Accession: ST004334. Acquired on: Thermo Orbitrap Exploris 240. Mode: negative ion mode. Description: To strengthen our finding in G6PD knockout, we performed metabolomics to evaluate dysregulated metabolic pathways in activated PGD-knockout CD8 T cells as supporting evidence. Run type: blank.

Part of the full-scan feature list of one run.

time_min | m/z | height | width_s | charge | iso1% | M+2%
2.81 | 201.026 | 9.7e4 | 13 | 1 | 7 | 10
2.81 | 241.969 | 5.5e4 | 30 | - | - | -
2.81 | 114.056 | 2.5e4 | 31 | - | - | -
2.81 | 239.033 | 1.5e4 | 40 | - | - | -
2.81 | 280.957 | 1.2e4 | 30 | - | - | -
2.81 | 223.020 | 1.1e4 | 12 | - | - | -
2.81 | 132.982 | 9.9e3 | 19 | - | - | -
2.81 | 336.776 | 8.6e3 | 15 | - | - | -
2.81 | 263.013 | 6.9e3 | 12 | - | - | -
2.81 | 113.024 | 5.9e3 | 46 | - | - | -
2.81 | 264.979 | 5.6e3 | 23 | - | - | -
2.81 | 265.930 | 5.1e3 | 26 | - | - | -
2.81 | 241.018 | 4.9e3 | 8 | - | - | -
2.81 | 230.925 | 4.8e3 | 24 | - | - | -
2.81 | 238.969 | 4.6e3 | 13 | - | - | -
2.81 | 370.889 | 4.3e3 | 23 | - | - | -
2.81 | 233.103 | 4.0e3 | 53 | - | - | -
2.81 | 358.945 | 3.4e3 | 10 | - | - | -
2.81 | 279.962 | 3.1e3 | 8 | - | - | -
2.84 | 246.981 | 6.7e4 | 27 | - | - | -
2.84 | 142.996 | 3.4e4 | 49 | - | - | -
2.84 | 113.022 | 2.3e4 | 29 | - | - | -
2.84 | 328.985 | 1.2e4 | 15 | - | - | -
2.84 | 368.976 | 8.8e3 | 26 | - | - | -
2.84 | 262.955 | 8.6e3 | 27 | - | - | -
2.84 | 302.948 | 8.1e3 | 29 | - | - | -
2.84 | 369.894 | 7.8e3 | 31 | - | - | -
2.84 | 368.918 | 7.7e3 | 41 | - | - | -
2.84 | 127.001 | 4.5e3 | 21 | - | - | -
2.84 | 364.900 | 4.3e3 | 27 | - | - | -
2.84 | 201.020 | 4.2e3 | 21 | - | - | -
2.84 | 199.007 | 4.0e3 | 23 | - | - | -
2.84 | 338.772 | 3.6e3 | 23 | - | - | -
2.84 | 336.964 | 3.6e3 | 10 | - | - | -
2.86 | 143.992 | 4.5e4 | 31 | - | - | -
2.86 | 286.974 | 4.1e4 | 29 | - | - | -
2.86 | 352.944 | 2.4e4 | 31 | - | - | -
2.86 | 139.038 | 1.0e4 | 47 | - | - | -
2.86 | 264.926 | 1.0e4 | 29 | - | - | -
2.86 | 263.932 | 7.7e3 | 27 | - | - | -
2.86 | 482.871 | 6.7e3 | 55 | - | - | -
2.86 | 434.948 | 6.2e3 | 13 | - | - | -
2.86 | 249.956 | 5.6e3 | 44 | - | - | -
2.86 | 141.014 | 5.6e3 | 44 | - | - | -
2.86 | 408.911 | 5.3e3 | 24 | - | - | -
2.86 | 196.984 | 4.8e3 | 29 | - | - | -
2.86 | 251.839 | 4.5e3 | 29 | - | - | -
2.86 | 141.014 | 4.3e3 | 8 | - | - | -
2.89 | 310.935 | 4.9e4 | 53 | - | - | -
2.89 | 393.856 | 4.9e3 | 44 | - | - | -
2.89 | 158.970 | 4.4e3 | 44 | - | - | -
2.92 | 371.893 | 3.9e3 | 26 | - | - | -
2.95 | 145.971 | 1.4e4 | 65 | - | - | -
2.95 | 289.949 | 6.0e3 | 49 | - | - | -
2.95 | 302.891 | 4.6e3 | 56 | - | - | -
2.95 | 395.855 | 4.3e3 | 50 | - | - | -
2.95 | 305.922 | 3.3e3 | 10 | - | - | -
2.97 | 326.909 | 1.8e4 | 55 | - | - | -
2.97 | 221.921 | 6.9e3 | 44 | - | - | -
2.97 | 296.296 | 3.5e3 | 6 | - | - | -
2.97 | 227.093 | 3.3e3 | 18 | - | - | -
2.97 | 474.884 | 3.1e3 | 13 | - | - | -
2.97 | 188.945 | 3.1e3 | 16 | - | - | -
2.97 | 94.983 | 3.1e3 | 11 | - | - | -
3.00 | 108.996 | 3.1e4 | 26 | - | - | -
3.00 | 327.885 | 8.1e3 | 49 | - | - | -
3.00 | 247.880 | 7.8e3 | 71 | - | - | -
3.00 | 351.845 | 6.5e3 | 56 | - | - | -
3.00 | 248.987 | 4.7e3 | 47 | - | - | -
3.00 | 394.850 | 4.3e3 | 42 | - | - | -
3.00 | 230.936 | 3.1e3 | 22 | - | - | -
3.00 | 353.843 | 3.0e3 | 11 | - | - | -
3.03 | 376.906 | 2.4e4 | 52 | - | - | -
3.03 | 287.893 | 9.6e3 | 50 | - | - | -
3.03 | 156.943 | 8.2e3 | 29 | - | - | -
3.03 | 313.852 | 5.6e3 | 52 | - | - | -
3.03 | 312.902 | 4.6e3 | 26 | - | - | -
3.03 | 143.021 | 4.0e3 | 23 | - | - | -
3.03 | 165.056 | 3.2e3 | 11 | - | - | -
3.05 | 176.934 | 1.4e4 | 51 | - | - | -
3.05 | 246.930 | 1.0e4 | 30 | - | - | -
3.05 | 282.899 | 8.9e3 | 49 | - | - | -
3.05 | 194.961 | 8.9e3 | 46 | - | - | -
3.05 | 222.969 | 8.4e3 | 27 | - | - | -
3.05 | 291.895 | 4.3e3 | 24 | - | - | -
3.05 | 322.892 | 4.3e3 | 39 | - | - | -
3.05 | 328.933 | 3.9e3 | 23 | - | - | -
3.05 | 284.894 | 3.8e3 | 32 | - | - | -
3.08 | 192.965 | 2.7e4 | 47 | - | - | -
3.08 | 181.928 | 1.9e4 | 57 | - | - | -
3.08 | 141.019 | 9.6e3 | 6 | - | - | -
3.08 | 117.004 | 8.2e3 | 29 | - | - | -
3.08 | 271.946 | 4.6e3 | 41 | - | - | -
3.11 | 286.917 | 3.1e4 | 53 | - | - | -
3.11 | 416.898 | 1.3e4 | 53 | - | - | -
3.11 | 458.909 | 8.0e3 | 31 | - | - | -
3.11 | 141.021 | 4.7e3 | 8 | - | - | -
3.11 | 235.974 | 4.1e3 | 21 | - | - | -
3.13 | 220.945 | 3.3e4 | 50 | - | - | -
3.13 | 392.937 | 1.1e4 | 32 | - | - | -
